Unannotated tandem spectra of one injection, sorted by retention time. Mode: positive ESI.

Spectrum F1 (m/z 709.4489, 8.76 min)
184.073  999
611.471  583
277.218  404
706.500  307
612.475  249
707.507  199
351.254  161
151.111  133
613.487  99
185.078  84
278.220  70
261.223  63
135.117  57
705.498  51
317.251  46
295.230  45
161.134  45
149.134  44
259.206  41

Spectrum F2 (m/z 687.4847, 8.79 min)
687.485  999
685.470  502
184.074  203
684.459  122
335.221  95
391.250  57
333.207  27
577.375  26
531.447  21

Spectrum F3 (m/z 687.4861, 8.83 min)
687.486  999
685.473  340
184.074  107
684.457  78
335.222  54
391.246  43
337.236  41
547.439  29
393.268  29
559.368  22
375.257  20
235.170  16
333.203  16
336.226  14

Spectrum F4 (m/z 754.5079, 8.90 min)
595.476  999
611.472  495
596.479  435
635.470  246
612.474  214
184.073  199
636.472  134
733.445  106
597.483  91
277.218  83
593.461  81
259.207  80
315.234  78
121.101  64
335.259  59
613.479  53
734.450  53
275.201  52
133.101  50
179.144  46
135.117  45
337.276  43

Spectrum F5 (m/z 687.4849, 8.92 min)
687.486  999
685.470  347
335.221  66
184.073  43
684.460  38
391.247  36
589.485  26
545.457  15

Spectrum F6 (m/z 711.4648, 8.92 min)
613.487  999
614.491  391
261.222  384
595.477  328
279.233  278
353.270  214
335.259  195
184.073  185
317.248  177
147.117  169
611.470  157
149.132  148
708.519  142
596.479  138
615.492  120
243.214  113
133.102  105
277.217  97
135.116  89
354.275  85
262.225  79
336.260  75

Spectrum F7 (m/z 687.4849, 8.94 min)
687.486  999
685.471  479
184.074  175
335.222  55
684.453  39
589.486  36
391.249  36

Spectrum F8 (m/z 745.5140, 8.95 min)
745.514  999
589.488  177
184.074  149
313.275  113
467.374  65
590.490  64
603.463  57
607.500  49
277.218  46
507.411  44
609.511  40
571.479  38
239.238  32
282.283  25
590.386  24
352.154  23
147.117  23
279.232  22
591.500  21
109.102  20
351.262  19
468.383  18

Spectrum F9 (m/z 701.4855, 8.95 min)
701.487  999
184.074  27
699.460  16
699.967  9
310.284  9
309.280  5

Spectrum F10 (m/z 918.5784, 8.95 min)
597.492  999
598.497  435
599.499  104
613.490  90
188.092  89
900.567  82
317.249  74
816.524  66
220.036  54
304.080  53
184.075  46
882.559  43

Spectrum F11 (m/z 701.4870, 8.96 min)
701.487  999
184.074  47
699.461  21
699.965  10
309.281  9
545.461  7
601.451  5
310.286  5

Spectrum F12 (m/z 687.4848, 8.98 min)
184.074  999
687.486  300
685.471  225
185.077  45

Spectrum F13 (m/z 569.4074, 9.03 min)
569.407  999
284.296  144
368.355  45
285.300  26
567.427  15
311.301  13
369.357  13
266.258  12
265.252  11
123.117  10
282.280  8
310.312  6

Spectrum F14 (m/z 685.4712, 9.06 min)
685.472  999
184.074  249
683.457  93
335.222  56
317.210  37
391.248  33
373.236  27
589.490  23
587.473  15
313.274  13
277.217  11
336.224  11
374.241  11
392.249  11
185.077  10
333.206  10

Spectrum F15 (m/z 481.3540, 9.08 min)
481.354  999
184.075  72
109.103  33

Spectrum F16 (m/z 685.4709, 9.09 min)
685.471  999
184.074  114
683.456  74
335.224  34
391.247  30
317.215  27
373.235  20
585.379  15
337.277  14
571.360  14
589.485  14
353.232  12
587.471  10
545.347  10
389.234  9
682.450  9
546.348  9
351.253  8
277.219  8
275.204  8
318.212  7
333.206  7

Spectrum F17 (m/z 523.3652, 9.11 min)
523.365  999
184.074  105
309.280  54
521.353  36
277.221  19
521.407  19

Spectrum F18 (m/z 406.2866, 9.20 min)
184.074  999
121.065  233
125.001  152
86.097  83
185.079  46

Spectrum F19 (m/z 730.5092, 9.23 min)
571.476  999
587.473  713
572.481  396
588.477  298
275.202  259
531.409  187
331.229  162
589.485  144
491.378  142
184.074  137
313.276  112
613.487  102
337.275  100
315.233  98
631.498  90
279.233  89
277.218  85
573.484  81
259.206  75
492.381  70
353.271  70
615.504  70

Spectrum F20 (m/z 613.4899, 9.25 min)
611.457  999
613.490  596
95.087  133
149.133  110
335.261  108
595.480  105
135.117  101
147.118  78
99.084  67
175.152  62
336.266  61
145.097  60
81.070  57
529.399  55
299.242  55

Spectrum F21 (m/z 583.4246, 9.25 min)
583.425  999
184.074  124
104.109  31
580.438  28
309.282  13
581.445  12
558.021  12

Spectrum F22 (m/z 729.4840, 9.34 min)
184.074  999
587.470  769
631.500  686
613.489  682
279.234  393
591.504  346
491.381  344
261.223  329
632.508  318
219.176  303
589.489  296
588.482  281
353.272  270
629.480  253
614.495  242
337.276  221
633.513  221
275.204  217
615.500  216
531.408  209
727.498  205
277.219  196

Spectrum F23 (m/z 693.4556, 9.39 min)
595.477  999
596.481  423
693.455  402
259.206  373
309.281  263
337.274  166
161.132  142
241.194  136
315.232  122
184.073  120
147.117  115
521.441  114
175.149  113
549.497  111
133.101  102
260.211  102
690.499  99
333.246  91
539.452  90
597.485  82
263.238  76
261.226  73

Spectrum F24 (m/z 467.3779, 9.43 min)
285.186  999
331.192  490
109.102  430
467.376  353
267.176  241
137.133  224
286.189  148
184.074  145
215.107  142
303.195  127
243.140  121
81.073  98
155.107  95
191.108  89
332.195  83
197.097  66
123.117  55
110.105  52

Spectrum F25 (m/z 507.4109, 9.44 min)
507.410  999
149.134  216
93.070  185
81.072  180
184.075  148
195.140  145
131.085  135
133.100  134
85.102  111
95.086  105
239.238  105
159.118  103
121.101  102
109.103  89
107.085  87
262.252  75
83.087  69
309.280  69
117.070  63
97.101  62
67.057  59
105.067  55

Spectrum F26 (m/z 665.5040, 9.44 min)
665.503  999
323.299  90
663.483  62
409.262  33
353.233  32
184.076  29
309.280  27
317.208  27
324.302  26
662.464  19
373.234  19
277.216  15
661.941  14
262.255  14
351.216  13
335.261  13
662.943  12
410.264  11
259.209  11
313.276  11
611.489  9
261.218  9

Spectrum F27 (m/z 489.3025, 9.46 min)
307.169  999
489.301  869
353.175  712
354.178  208
308.173  187
371.187  75

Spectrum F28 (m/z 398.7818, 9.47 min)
184.074  999
125.000  177
185.077  101
86.098  93
107.085  52
97.103  50

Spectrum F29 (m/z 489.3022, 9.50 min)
353.175  999
307.169  932
489.301  829
354.179  232
308.174  183
309.281  116
371.185  95
323.296  68
309.181  54

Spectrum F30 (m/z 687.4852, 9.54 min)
687.486  999
335.221  70
685.476  57
391.247  30
184.074  15
309.281  14
277.216  13
336.225  13
684.462  10
115.075  10
589.485  10
549.494  9
573.499  8
591.505  7
684.954  7
387.238  7
392.256  6
149.133  6
590.487  6
337.277  5
259.207  5
101.061  5

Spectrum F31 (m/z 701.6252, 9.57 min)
384.329  999
401.356  455
665.604  304
385.333  275
184.074  217
666.608  144
402.359  134
699.508  116
355.302  97

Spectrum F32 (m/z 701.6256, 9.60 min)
184.074  999
384.329  724
401.355  303
385.332  203
665.603  189
402.360  101
666.608  90
355.300  70
699.503  66
185.076  50

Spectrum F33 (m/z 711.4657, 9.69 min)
613.487  999
614.490  412
277.217  367
573.492  275
179.144  189
351.255  149
595.476  115
259.206  113
615.492  92
574.494  90
295.229  84
278.220  81
337.277  79
135.117  71
121.102  63
161.133  62
147.116  58
133.101  56
596.478  56
99.081  56
149.132  55
151.113  54

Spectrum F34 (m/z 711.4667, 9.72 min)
613.488  999
277.218  437
614.492  436
179.144  205
573.494  141
351.255  138
595.477  124
259.205  119
615.494  99
337.275  95
161.133  94
147.117  89
278.219  83
295.229  79
99.080  72
241.194  69
263.237  67
575.509  61
149.133  55
135.118  53
109.102  45
155.012  41

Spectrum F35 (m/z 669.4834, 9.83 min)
317.214  999
667.461  796
373.240  779
101.060  689
667.515  601
667.945  566
319.227  534
666.503  530
355.288  449
337.278  433
184.075  417
309.279  372
133.087  330
374.242  323
573.504  310
375.259  304
311.298  249
666.454  249

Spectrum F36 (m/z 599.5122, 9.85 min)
599.512  999
263.237  178
109.103  143
95.086  119
123.118  117
309.278  100
135.119  84
107.085  82
121.100  79
163.151  79
137.133  78
264.245  69
81.072  66
147.118  63
596.905  60
133.101  59
105.071  57
149.134  50
93.070  50
323.301  49
245.229  46
597.494  45

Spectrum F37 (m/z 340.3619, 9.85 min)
340.362  999
284.298  814
285.302  145
102.091  40

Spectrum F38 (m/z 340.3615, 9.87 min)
340.362  999
284.298  789
285.300  147
144.137  48
116.106  41
88.077  40

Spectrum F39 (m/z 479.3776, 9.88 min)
479.376  999
477.360  154
197.114  51

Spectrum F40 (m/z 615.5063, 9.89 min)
615.506  999
337.277  424
335.262  340
597.498  252
261.222  196
95.087  149
338.281  129
135.118  118
149.133  108
121.101  105
123.117  89
541.468  88
173.134  86
339.292  84
133.101  83
109.102  79
163.148  78
81.071  77
598.499  75
161.134  75
523.459  75
175.149  75

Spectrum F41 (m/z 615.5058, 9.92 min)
615.507  999
337.278  523
335.262  399
597.495  267
261.224  240
121.102  154
135.118  151
541.469  134
109.101  134
149.133  130
147.118  122
338.281  121
95.086  113
339.291  111
133.102  109
159.117  105
599.508  102
123.117  93
259.208  90
161.132  89
163.149  83
309.285  81

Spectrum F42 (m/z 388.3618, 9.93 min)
105.071  999
388.362  538
122.097  282
284.297  89
106.074  67
184.073  44

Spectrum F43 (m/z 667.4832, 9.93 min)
667.483  999
573.490  44
664.490  33
665.504  24
323.294  20
309.282  18
261.225  14
311.296  12
333.205  11
574.503  11
310.285  11
335.223  10
625.443  10
665.560  9
117.090  9
283.264  9
317.253  9
337.275  9
155.012  8
184.074  8
227.201  8
491.377  8

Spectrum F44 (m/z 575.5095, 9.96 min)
575.510  999
309.281  178
95.087  140
263.236  130
239.240  117
123.116  108
109.103  102
81.072  93
137.132  91
107.087  75
85.104  67
133.101  63
323.298  58
573.495  58
133.087  52
310.283  48
325.312  47
91.057  45
93.071  44
121.103  40
97.101  39
119.086  39

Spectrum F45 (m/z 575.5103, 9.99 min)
575.511  999
573.421  251
95.087  201
109.102  156
309.283  146
239.238  129
323.300  105
263.239  102
573.493  94
123.116  79
261.223  77
133.103  76
81.071  72
137.134  70
93.070  64
245.229  54
324.296  51
119.087  49
97.101  48
283.269  44
153.127  41
163.143  40

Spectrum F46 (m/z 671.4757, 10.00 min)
573.495  999
261.222  565
574.498  449
313.276  288
317.250  203
669.478  186
262.227  111
243.214  104
239.237  102
335.258  88
149.133  88
575.501  87
335.222  87
314.280  81
155.010  78
309.283  73
135.120  67
121.101  65
109.102  63
95.086  62
233.228  57
163.148  48

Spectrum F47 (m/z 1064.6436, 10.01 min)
599.510  999
600.514  424
818.543  142
220.038  124
466.137  93
601.517  79
819.547  77
1064.638  77
152.071  46

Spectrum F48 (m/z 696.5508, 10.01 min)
599.510  999
262.256  893
600.513  366
263.260  286
516.482  274
101.060  241
597.490  222
283.263  172
339.292  167
601.512  138
696.546  115
184.073  113
557.468  113
261.221  110
543.488  101
598.497  97
309.284  95
384.337  93
117.091  89
250.255  86
693.506  82
280.264  81

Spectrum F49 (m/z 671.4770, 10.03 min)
573.494  999
261.223  427
574.497  407
313.276  248
317.250  171
262.226  97
669.479  96
239.239  88
335.261  87
243.213  87
155.012  83
335.221  69
575.502  66
109.102  59
149.134  55
163.150  53
314.280  53
135.117  45
147.118  42

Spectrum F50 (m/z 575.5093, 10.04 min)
575.510  999
95.087  195
109.102  148
239.238  119
263.238  119
573.494  117
309.281  89
123.117  67
81.072  65
137.135  56
133.102  48
121.102  47
245.226  47
161.132  46
107.088  44
147.115  44
83.089  39
175.148  38
135.117  36
97.103  36
264.240  36
151.151  33

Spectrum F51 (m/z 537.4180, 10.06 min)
537.418  999
535.402  120
255.158  59
282.282  16

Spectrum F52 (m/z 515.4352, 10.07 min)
323.297  999
324.301  269
309.281  196

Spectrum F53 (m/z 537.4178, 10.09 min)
537.418  999
535.403  753
255.158  84
282.279  48

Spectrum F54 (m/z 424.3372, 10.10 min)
165.092  999
164.083  171
166.096  147
203.107  141
424.343  114
205.122  96
137.096  77
95.087  74
81.072  68
189.092  61
191.104  61
216.113  61
170.152  59
137.133  58
136.090  53
220.150  51
107.086  49
206.126  47
109.103  46
219.143  43

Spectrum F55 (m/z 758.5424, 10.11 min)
184.074  999
617.520  586
599.509  322
618.525  271
600.514  141
339.291  118
601.524  81
279.235  78
517.430  77
308.296  73
619.525  61
265.254  59
755.531  59
185.077  57
261.222  54
756.548  44
337.275  40

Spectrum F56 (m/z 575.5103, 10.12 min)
575.509  999
309.283  215
95.087  154
109.101  144
239.238  120
263.242  115
123.117  100
137.134  92
81.072  81
310.286  66
133.104  64
93.072  62
175.150  56
573.492  56
245.227  53
121.102  53
151.150  51
163.148  44
161.131  42
135.117  40
79.054  38
83.088  35

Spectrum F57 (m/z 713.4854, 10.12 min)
615.505  999
597.494  529
616.510  428
309.280  353
261.222  329
536.510  283
337.277  277
279.233  260
571.481  257
598.498  191
263.238  173
353.272  155
135.118  126
282.280  113
617.511  102
121.103  101
147.117  100
262.253  99
123.117  99
711.487  93
335.260  92
243.213  91

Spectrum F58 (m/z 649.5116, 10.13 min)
647.490  999
184.075  851
353.272  437
646.476  393
279.236  283
261.223  247
649.504  200
337.276  198
335.258  195
631.494  179
354.273  156
309.283  144
646.943  136
277.224  123
165.127  122
335.224  121
109.103  119
121.101  115
147.116  106
227.127  106
117.094  102
125.098  100

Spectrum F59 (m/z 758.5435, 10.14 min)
184.075  999
617.522  491
599.510  269
618.525  239
755.532  185
600.515  121
339.294  106
756.542  103
279.234  80
601.526  78
517.429  68
185.077  54
261.224  46
335.262  45
619.527  45
265.255  43
308.298  41

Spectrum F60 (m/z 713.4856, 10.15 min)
615.506  999
536.510  997
597.494  590
616.508  486
309.282  306
282.281  292
337.277  268
554.522  261
261.223  239
537.510  239
598.501  237
279.233  229
711.485  200
571.476  192
711.985  142
353.273  128
263.240  123
617.512  118
304.266  112
147.118  109
243.212  102
109.101  99

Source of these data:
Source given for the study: food metagenome
Acquired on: maXis
Food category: food_source_complex
Extract: ethanol-water (19:1)
Material: PowerBar
Setting: solid material, frozen
Method: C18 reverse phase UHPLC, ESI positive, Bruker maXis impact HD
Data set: GFOP - Food - Beverage - Data set 1
Keywords: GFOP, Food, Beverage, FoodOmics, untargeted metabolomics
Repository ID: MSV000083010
